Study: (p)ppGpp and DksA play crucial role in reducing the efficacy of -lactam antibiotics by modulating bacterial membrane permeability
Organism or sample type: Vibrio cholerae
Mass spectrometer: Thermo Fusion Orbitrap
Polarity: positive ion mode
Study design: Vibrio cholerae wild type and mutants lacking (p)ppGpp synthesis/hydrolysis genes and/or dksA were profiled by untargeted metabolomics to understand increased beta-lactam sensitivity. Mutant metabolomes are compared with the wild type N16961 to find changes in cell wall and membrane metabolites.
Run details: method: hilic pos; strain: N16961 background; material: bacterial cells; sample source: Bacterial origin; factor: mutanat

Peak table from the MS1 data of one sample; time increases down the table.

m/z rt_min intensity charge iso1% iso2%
302.196 5.32 2.7e4 - - -
327.141 5.32 2.2e4 - - -
434.313 5.32 2.1e4 - - -
376.259 5.32 1.8e4 - - -
817.714 5.32 1.6e4 - - -
156.984 5.32 1.5e4 - - -
414.215 5.32 1.5e4 - - -
222.796 5.32 1.1e4 - - -
372.658 5.32 8.8e3 - - -
302.746 5.32 8.7e3 - - -
224.793 5.32 7.9e3 - - -
446.591 5.32 7.4e3 - - -
306.740 5.32 6.9e3 - - -
296.729 5.32 6.2e3 - - -
282.279 5.32 5.8e3 - - -
99.055 5.32 5.7e3 - - -
262.758 5.35 6.0e4 - - -
208.144 5.35 4.0e4 - - -
394.649 5.35 3.1e4 - - -
688.156 5.35 3.0e4 - - -
96.922 5.35 2.7e4 - - -
117.139 5.35 2.5e4 - - -
246.097 5.35 2.4e4 - - -
116.891 5.35 2.2e4 - - -
188.825 5.35 2.2e4 - - -
452.608 5.35 1.7e4 - - -
340.685 5.35 1.6e4 - - -
488.551 5.35 1.4e4 - - -
528.538 5.35 1.2e4 - - -
170.854 5.35 1.1e4 - - -
380.673 5.35 1.1e4 - - -
526.540 5.35 9.6e3 - - -
175.108 5.35 8.9e3 - - -
616.447 5.35 8.8e3 - - -
600.473 5.35 8.6e3 - - -
297.905 5.35 8.3e3 - - -
324.711 5.35 8.2e3 - - -
170.129 5.35 8.2e3 - - -
602.470 5.35 8.2e3 - - -
437.642 5.35 7.6e3 - - -
195.123 5.35 6.8e3 - - -
303.166 5.35 6.2e3 - - -
189.123 5.38 2.8e4 - - -
486.553 5.38 2.5e4 - - -
406.111 5.38 2.2e4 - - -
139.915 5.38 1.7e4 - - -
374.229 5.38 1.5e4 - - -
317.182 5.38 1.4e4 - - -
316.187 5.38 1.4e4 - - -
130.050 5.38 1.1e4 - - -
530.535 5.38 8.8e3 - - -
421.668 5.38 6.2e3 - - -
239.106 5.41 6.4e4 - - -
148.097 5.41 5.1e4 - - -
199.180 5.41 4.8e4 - - -
277.062 5.41 2.9e4 - - -
138.055 5.41 2.7e4 - - -
279.134 5.41 2.0e4 - - -
269.161 5.41 2.0e4 - - -
118.123 5.41 1.1e4 - - -
188.164 5.41 1.1e4 - - -
88.039 5.41 1.1e4 - - -
326.208 5.41 1.1e4 - - -
169.134 5.41 1.1e4 - - -
223.972 5.41 8.3e3 - - -
525.281 5.41 7.2e3 - - -
505.183 5.41 7.2e3 - - -
300.928 5.44 8.8e4 - - -
246.998 5.44 6.0e4 - - -
155.082 5.44 5.9e4 - - -
374.860 5.44 5.3e4 - - -
284.954 5.44 5.0e4 - - -
193.998 5.44 4.3e4 - - -
358.886 5.44 4.0e4 - - -
376.858 5.44 3.2e4 - - -
417.235 5.44 2.8e4 - - -
336.905 5.44 2.5e4 - - -
434.816 5.44 2.4e4 - - -
479.187 5.44 2.4e4 - - -
450.790 5.44 2.4e4 - - -
448.793 5.44 2.3e4 - - -
432.819 5.44 2.2e4 - - -
508.749 5.44 2.1e4 - - -
264.970 5.44 2.0e4 - - -
524.723 5.44 1.8e4 - - -
360.884 5.44 1.8e4 - - -
517.143 5.44 1.7e4 - - -
302.926 5.44 1.6e4 - - -
506.752 5.44 1.6e4 - - -
130.086 5.44 1.3e4 - - -
582.682 5.44 1.3e4 - - -
522.726 5.44 1.1e4 - - -
598.656 5.44 1.1e4 - - -
268.980 5.44 1.0e4 - - -
106.050 5.44 9.8e3 - - -
394.197 5.44 7.2e3 - - -
255.145 5.44 7.1e3 - - -
409.272 5.44 6.7e3 - - -
286.952 5.44 6.5e3 - - -
206.048 5.47 8.5e4 - - -
286.176 5.47 3.4e4 1 13 -
178.024 5.47 1.7e4 - - -
281.960 5.47 9.0e3 - - -
195.996 5.47 6.8e3 - - -
357.213 5.47 6.3e3 - - -
108.081 5.47 5.8e3 - - -
165.055 5.50 9.8e4 1 11 -
136.076 5.50 9.1e4 1 7 -
203.022 5.50 2.4e4 - - -
202.144 5.50 2.4e4 - - -
257.993 5.50 2.2e4 - - -
123.044 5.50 2.0e4 - - -
331.926 5.50 1.5e4 - - -
246.145 5.50 1.4e4 - - -
150.055 5.50 1.4e4 - - -
147.044 5.50 1.2e4 - - -
315.952 5.50 1.1e4 - - -
119.049 5.50 1.1e4 - - -
242.019 5.50 1.1e4 - - -
186.112 5.50 9.3e3 - - -
431.250 5.50 7.8e3 - - -
148.039 5.53 2.9e4 - - -
338.981 5.53 1.9e4 - - -
223.119 5.53 1.5e4 - - -
232.001 5.53 1.3e4 - - -
185.995 5.53 1.3e4 - - -
279.039 5.53 1.1e4 - - -
266.114 5.53 1.1e4 - - -
135.068 5.53 1.0e4 - - -
134.060 5.53 8.5e3 - - -
205.086 5.53 6.5e3 - - -
158.997 5.53 5.7e3 - - -
346.197 5.56 4.4e4 1 15 -
428.132 5.56 2.2e4 - - -
153.102 5.56 1.7e4 - - -
291.022 5.56 1.2e4 - - -
678.656 5.56 1.1e4 - - -
602.726 5.56 1.1e4 - - -
606.720 5.56 1.1e4 - - -
474.256 5.56 1.1e4 - - -
438.887 5.56 1.0e4 - - -
618.699 5.56 8.2e3 - - -
187.126 5.56 7.4e3 - - -
70.065 5.58 1.0e5 - - -
396.902 5.58 9.0e4 - - -
269.040 5.58 8.6e4 - - -
380.928 5.58 6.0e4 - - -
569.020 5.58 5.9e4 - - -
398.900 5.58 4.7e4 - - -
191.982 5.58 4.3e4 - - -
472.832 5.58 4.2e4 - - -
470.835 5.58 4.1e4 - - -
606.976 5.58 4.0e4 - - -
454.861 5.58 3.4e4 - - -
98.984 5.58 3.4e4 - - -
173.021 5.58 3.2e4 - - -
456.858 5.58 3.0e4 - - -
546.764 5.58 2.7e4 - - -
360.213 5.58 2.5e4 - - -
382.926 5.58 2.5e4 - - -
530.790 5.58 2.4e4 - - -
362.121 5.58 2.4e4 - - -
134.118 5.58 2.4e4 - - -
528.793 5.58 2.2e4 - - -
544.767 5.58 1.8e4 - - -
162.112 5.58 1.7e4 - - -
158.118 5.58 1.7e4 - - -
176.008 5.58 1.6e4 - - -
220.154 5.58 1.4e4 - - -
474.829 5.58 1.3e4 - - -
423.921 5.58 1.2e4 - - -
548.762 5.58 1.2e4 - - -
364.954 5.58 1.2e4 - - -
604.723 5.58 1.1e4 - - -
532.788 5.58 1.0e4 - - -
680.653 5.58 1.0e4 - - -
514.817 5.58 9.0e3 - - -
622.695 5.58 8.9e3 - - -
754.586 5.58 6.2e3 - - -
204.159 5.61 2.8e4 - - -
620.697 5.61 1.3e4 - - -
254.930 5.61 1.2e4 - - -
127.087 5.61 1.1e4 - - -
142.086 5.61 9.9e3 - - -
138.091 5.61 9.4e3 - - -
186.149 5.61 8.1e3 - - -
200.997 5.61 7.4e3 - - -
476.188 5.61 6.8e3 - - -
172.851 5.61 6.6e3 - - -
306.300 5.61 6.1e3 - - -
296.030 5.64 4.0e4 - - -
316.959 5.64 2.2e4 - - -
220.064 5.64 1.7e4 - - -
174.149 5.64 1.6e4 - - -
354.915 5.64 1.4e4 - - -
199.039 5.64 1.3e4 - - -
137.133 5.64 1.1e4 - - -
184.181 5.64 9.5e3 - - -
98.919 5.64 9.5e3 - - -
684.203 5.64 9.1e3 - - -
